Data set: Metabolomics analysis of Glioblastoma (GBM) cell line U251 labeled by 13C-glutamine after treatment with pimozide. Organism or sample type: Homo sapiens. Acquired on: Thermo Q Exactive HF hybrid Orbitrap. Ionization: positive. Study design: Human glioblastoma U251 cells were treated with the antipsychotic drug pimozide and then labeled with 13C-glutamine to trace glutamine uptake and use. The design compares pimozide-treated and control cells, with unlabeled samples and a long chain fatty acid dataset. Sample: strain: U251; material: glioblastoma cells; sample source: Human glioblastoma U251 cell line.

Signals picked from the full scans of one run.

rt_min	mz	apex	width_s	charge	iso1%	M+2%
6.61	182.081	1.2e8	3	1	10	1
6.61	137.079	1.5e6	3	-	-	-
6.61	95.049	1.5e6	3	1	7	-
6.62	60.044	3.8e6	17	1	4	-
6.64	188.102	7.1e7	4	1	7	1
6.64	171.076	2.0e6	4	1	9	-
6.65	151.053	1.3e6	3	1	6	-
6.67	122.027	1.3e6	3	-	-	-
6.68	155.010	1.2e6	4	1	4	-
6.68	117.066	3.8e7	2	1	4	-
6.70	287.088	1.4e6	8	1	12	7
6.75	244.092	1.9e6	3	1	10	2
6.75	282.048	3.6e6	3	1	10	-
6.75	112.050	1.7e6	3	1	4	-
6.77	146.092	1.4e7	3	1	6	-
6.78	141.066	1.6e6	3	1	7	-
6.78	228.099	4.0e6	6	-	-	-
6.84	265.111	5.3e7	1	1	13	4
6.84	144.047	2.5e6	1	1	5	4
6.84	122.071	6.6e6	1	1	7	-
6.84	304.862	3.8e6	1	-	-	-
6.84	290.846	3.6e6	1	-	-	-
6.84	372.849	2.4e6	1	-	-	-
6.84	318.878	1.3e6	1	-	-	-
6.84	122.924	6.0e7	1	1	1	15
6.84	136.940	2.9e7	1	1	3	15
6.84	204.927	1.8e7	1	1	3	14
6.84	288.888	1.3e7	1	1	4	23
6.84	274.873	1.0e7	1	1	4	21
6.84	218.943	9.2e6	1	1	4	14
6.84	190.912	9.0e6	1	1	2	15
6.84	220.901	6.5e6	1	1	4	23
6.84	302.904	5.7e6	1	1	6	22
6.84	370.891	5.0e6	1	1	7	25
6.84	206.885	4.9e6	1	-	-	-
6.84	356.875	4.7e6	1	1	6	24
6.84	234.917	2.5e6	1	-	-	-
6.84	386.865	2.4e6	1	1	7	31
6.84	384.907	2.2e6	1	-	-	-
6.84	454.852	2.1e6	1	1	9	34
6.84	440.836	1.9e6	1	-	-	-
6.84	522.840	1.7e6	1	-	-	-
6.84	342.860	1.5e6	1	-	-	-
6.84	536.856	1.3e6	1	-	-	-
6.84	468.868	1.3e6	1	-	-	-
6.84	272.914	2.1e7	1	1	4	14
6.84	258.899	1.4e7	1	1	3	14
6.84	286.930	9.8e6	1	1	7	15
6.84	106.950	9.7e6	1	-	-	-
6.84	120.966	7.2e6	1	1	2	8
6.84	438.878	3.8e6	1	-	-	-
6.84	424.863	2.8e6	1	1	5	22
6.84	247.165	2.6e6	1	1	14	-
6.84	506.866	2.5e6	1	1	10	23
6.84	452.894	2.4e6	1	1	11	23
6.84	520.882	2.3e6	1	1	9	22
6.84	300.945	1.6e6	1	-	-	-
6.84	492.850	1.6e6	1	-	-	-
6.85	256.940	2.9e7	1	1	5	7
6.85	242.925	1.7e7	1	1	4	7
6.85	270.956	1.6e7	1	1	5	6
6.85	188.953	1.2e7	1	1	3	7
6.85	338.943	8.2e6	1	1	6	8
6.85	354.917	8.2e6	1	1	8	17
6.85	202.969	8.0e6	1	1	4	7
6.85	340.901	6.7e6	1	1	7	14
6.85	324.927	6.1e6	1	1	6	7
6.85	422.904	5.4e6	1	1	7	17
6.85	352.958	5.0e6	1	1	7	7
6.85	436.920	4.4e6	1	1	8	14
6.85	368.932	4.1e6	1	1	8	13
6.85	174.938	4.1e6	1	-	-	-
6.85	408.889	3.5e6	1	1	7	16
6.85	504.908	3.4e6	1	1	11	15
6.85	490.892	2.9e6	1	1	11	21
6.85	284.972	2.8e6	1	-	-	-
6.85	326.886	2.1e6	1	-	-	-
6.85	518.923	1.8e6	1	-	-	-
6.85	572.894	1.8e6	1	1	15	-
6.85	476.876	1.6e6	1	-	-	-
6.85	450.936	1.5e6	1	-	-	-
6.85	558.878	1.3e6	1	-	-	-
6.85	534.898	1.3e6	1	-	-	-
6.85	588.867	1.3e6	1	-	-	-
6.85	574.851	1.2e6	1	-	-	-
6.85	406.930	4.9e6	1	1	8	9
6.85	420.946	4.4e6	1	1	9	-
6.85	392.915	2.8e6	1	1	5	9
6.85	488.934	2.5e6	1	1	13	11
6.85	474.918	2.1e6	1	-	-	-
6.85	434.961	1.8e6	1	-	-	-
6.85	502.949	1.7e6	1	-	-	-
6.85	310.912	1.5e6	1	-	-	-
6.85	556.920	1.3e6	1	-	-	-
6.85	90.976	2.9e7	1	1	1	-
6.85	104.992	2.9e7	1	-	-	-
6.85	240.967	1.9e7	1	1	4	-
6.85	172.979	1.4e7	1	1	4	-
6.85	254.982	1.1e7	1	1	6	-
6.85	226.951	1.1e7	1	1	4	-
